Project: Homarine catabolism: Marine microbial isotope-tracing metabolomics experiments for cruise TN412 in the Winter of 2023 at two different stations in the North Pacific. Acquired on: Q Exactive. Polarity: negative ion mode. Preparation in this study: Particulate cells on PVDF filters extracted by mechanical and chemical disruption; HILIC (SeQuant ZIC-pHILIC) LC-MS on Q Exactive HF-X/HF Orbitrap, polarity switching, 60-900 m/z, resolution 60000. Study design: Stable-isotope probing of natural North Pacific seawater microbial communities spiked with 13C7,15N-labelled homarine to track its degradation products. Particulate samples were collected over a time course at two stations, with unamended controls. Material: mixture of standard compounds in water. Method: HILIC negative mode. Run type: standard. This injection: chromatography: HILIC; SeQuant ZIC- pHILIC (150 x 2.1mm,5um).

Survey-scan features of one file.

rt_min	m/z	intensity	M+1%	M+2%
22.86	187.958	4.5e4	-	-
22.86	222.444	3.8e4	-	-
22.86	208.449	3.6e4	-	-
22.88	254.924	4.0e4	-	-
22.88	95.979	3.3e4	-	-
22.88	288.958	2.9e4	-	-
22.90	251.422	2.8e4	-	-
22.91	61.027	6.1e4	-	-
22.91	174.940	2.6e4	-	-
22.93	117.928	6.9e4	-	-
22.93	270.066	2.8e4	-	-
22.94	158.963	5.2e4	-	-
22.94	261.913	4.7e4	-	-
22.94	112.985	3.0e4	-	-
22.96	221.943	5.4e4	-	-
22.96	166.952	4.6e4	-	-
22.96	318.887	3.7e4	-	-
22.96	221.937	3.2e4	-	-
22.97	194.970	2.2e4	-	-
22.97	124.173	2.1e4	-	-
22.99	312.897	5.0e4	-	-
22.99	98.035	2.5e4	-	-
23.00	122.035	1.6e5	-	-
23.00	133.040	4.7e4	-	-
23.00	233.934	2.9e4	-	-
23.00	192.976	2.7e4	-	-
23.02	145.051	1.4e5	-	-
23.02	159.067	5.4e4	-	-
23.02	242.933	5.3e4	-	-
23.02	256.424	5.2e4	-	-
23.02	116.024	5.0e4	-	-
23.02	118.008	4.2e4	-	-
23.02	189.078	4.0e4	-	-
23.02	144.056	2.8e4	-	-
23.03	129.091	1.5e5	-	-
23.03	226.954	3.0e4	-	-
23.05	311.398	5.9e4	-	-
23.05	283.264	3.5e4	-	-
23.05	103.039	3.3e4	-	-
23.07	206.952	1.4e5	-	-
23.07	122.035	1.0e5	-	-
23.07	99.925	3.1e4	-	-
23.07	101.035	2.3e4	-	-
23.08	61.004	4.1e4	-	-
23.08	150.030	2.8e4	-	-
23.10	162.067	5.0e4	-	-
23.10	92.032	2.7e4	-	-
23.11	194.970	3.1e4	-	-
23.11	272.924	3.1e4	-	-
23.13	157.011	4.6e4	-	-
23.13	76.997	3.6e4	-	-
23.14	92.049	1.3e5	-	-
23.14	61.017	8.2e4	-	-
23.14	248.966	5.6e4	-	-
23.14	146.035	3.7e4	-	-
23.14	319.387	3.7e4	-	-
23.16	249.966	3.8e4	-	-
23.17	96.969	7.1e4	-	-
23.17	61.027	6.3e4	-	-
23.17	138.030	4.7e4	-	-
23.17	221.445	3.2e4	-	-
23.19	312.397	5.6e4	-	-
23.19	166.062	4.2e4	-	-
23.19	188.459	4.2e4	-	-
23.19	221.943	3.0e4	-	-
23.21	213.074	1.7e5	-	-
23.21	160.051	6.0e4	-	-
23.21	207.948	4.3e4	-	-
23.21	150.959	3.9e4	-	-
23.21	102.055	3.4e4	-	-
23.22	274.945	3.9e4	-	-
23.24	212.876	3.3e4	-	-
23.25	263.912	5.9e4	-	-
23.25	158.963	5.1e4	-	-
23.25	114.933	3.1e4	-	-
23.27	129.091	1.2e5	-	-
23.27	61.002	7.5e4	-	-
23.27	199.170	3.4e4	-	-
23.27	254.924	3.1e4	-	-
23.28	250.922	4.7e4	-	-
23.28	166.952	4.5e4	-	-
23.28	243.433	3.6e4	-	-
23.31	251.921	3.4e4	-	-
23.33	122.035	1.7e5	-	-
23.33	211.278	4.0e4	-	-
23.34	318.886	4.0e4	-	-
23.34	228.070	2.9e4	-	-
23.34	257.948	2.9e4	-	-
23.36	80.916	3.9e4	-	-
23.36	249.977	3.9e4	-	-
23.37	207.953	4.3e4	-	-
23.37	261.913	4.2e4	-	-
23.37	174.940	3.1e4	-	-
23.37	237.124	3.1e4	-	-
23.39	141.001	9.9e4	-	-
23.39	149.962	4.6e4	-	-
23.41	152.983	9.5e4	-	-
23.41	61.036	7.2e4	-	-
23.41	264.911	3.5e4	-	-
23.44	61.027	5.6e4	-	-
23.47	118.008	3.8e4	-	-
23.47	150.959	3.7e4	-	-
23.48	133.040	8.0e4	-	-
23.50	76.987	7.9e4	-	-
23.51	90.009	1.6e5	-	-
23.51	155.045	8.6e4	-	-
23.51	172.062	6.4e4	-	-
23.51	188.057	5.8e4	-	-
23.51	165.078	5.4e4	-	-
23.51	109.003	5.3e4	-	-
23.51	159.030	4.2e4	-	-
23.51	136.014	3.9e4	-	-
23.51	156.908	3.7e4	-	-
23.51	198.078	3.4e4	-	-
23.51	88.039	3.2e4	-	-
23.51	196.072	3.1e4	-	-
23.53	194.057	5.8e4	-	-
23.53	133.059	5.0e4	-	-
23.54	170.056	5.8e4	-	-
23.54	107.037	4.9e4	-	-
23.54	93.045	4.4e4	-	-
23.54	184.062	3.4e4	-	-
23.54	242.933	3.4e4	-	-
23.54	228.089	2.9e4	-	-
23.56	319.886	4.0e4	-	-
23.56	108.039	3.6e4	-	-
23.56	92.013	3.5e4	-	-
23.56	195.052	3.3e4	-	-
23.57	186.078	5.6e4	-	-
23.57	189.041	4.7e4	-	-
23.57	250.963	3.0e4	-	-
23.59	61.027	9.1e4	-	-
23.59	135.067	4.3e4	-	-
23.59	193.973	3.9e4	-	-
23.59	156.056	3.2e4	-	-
23.59	176.057	2.8e4	-	-
23.59	128.046	2.6e4	-	-
23.61	129.091	1.3e5	-	-
23.61	117.091	4.0e4	-	-
23.61	263.912	3.8e4	-	-
23.62	147.056	3.5e4	-	-
23.64	221.943	4.8e4	-	-
23.64	164.082	3.4e4	-	-
23.67	156.942	3.1e4	-	-
23.70	135.982	5.5e4	-	-
23.71	143.070	4.5e4	-	-
23.71	118.008	3.8e4	-	-
23.71	339.893	2.7e4	-	-
23.73	261.913	2.8e4	-	-
23.74	76.003	1.0e5	-	-
23.74	190.062	4.9e4	-	-
23.74	228.070	4.6e4	-	-
23.77	61.017	7.1e4	-	-
23.77	88.039	4.7e4	-	-
23.77	215.068	3.5e4	-	-
23.77	188.954	3.1e4	-	-
23.79	93.045	4.5e4	-	-
23.79	124.039	4.4e4	-	-
23.79	156.908	3.7e4	-	-
23.81	216.089	5.7e4	-	-
23.81	115.029	5.0e4	-	-
23.84	214.080	1.6e5	-	-
23.84	61.004	6.0e4	-	-
23.84	116.079	4.3e4	-	-
23.84	151.039	3.7e4	-	-
23.84	257.948	3.4e4	-	-
23.85	141.066	4.6e4	-	-
23.85	172.062	4.5e4	-	-
23.85	173.083	4.5e4	-	-
23.85	157.011	4.4e4	-	-
23.85	153.066	3.6e4	-	-
23.85	185.046	3.2e4	-	-
23.87	99.055	5.3e4	-	-
23.87	112.998	4.8e4	-	-
23.87	181.073	4.2e4	-	-
23.87	230.967	3.7e4	-	-
23.88	184.937	4.3e4	-	-
23.90	120.019	1.3e5	-	-
23.90	113.023	4.4e4	-	-
23.90	125.071	3.5e4	-	-
23.91	270.066	3.5e4	-	-
23.93	61.017	8.9e4	-	-
23.93	113.060	3.6e4	-	-
23.95	100.003	1.5e5	-	-
23.95	61.004	5.9e4	-	-
23.95	90.019	4.7e4	-	-
23.95	212.876	3.9e4	-	-
23.96	110.037	4.1e4	-	-
23.96	257.948	4.0e4	-	-
23.96	124.171	3.6e4	-	-
23.96	93.028	3.4e4	-	-
23.99	265.911	4.7e4	-	-
23.99	99.044	3.1e4	-	-
24.04	120.019	1.4e5	-	-
24.04	61.027	8.8e4	-	-
24.04	123.030	7.5e4	-	-
24.04	186.078	5.5e4	-	-
24.04	181.072	4.8e4	-	-
24.04	122.043	4.4e4	-	-
24.04	239.949	4.0e4	-	-
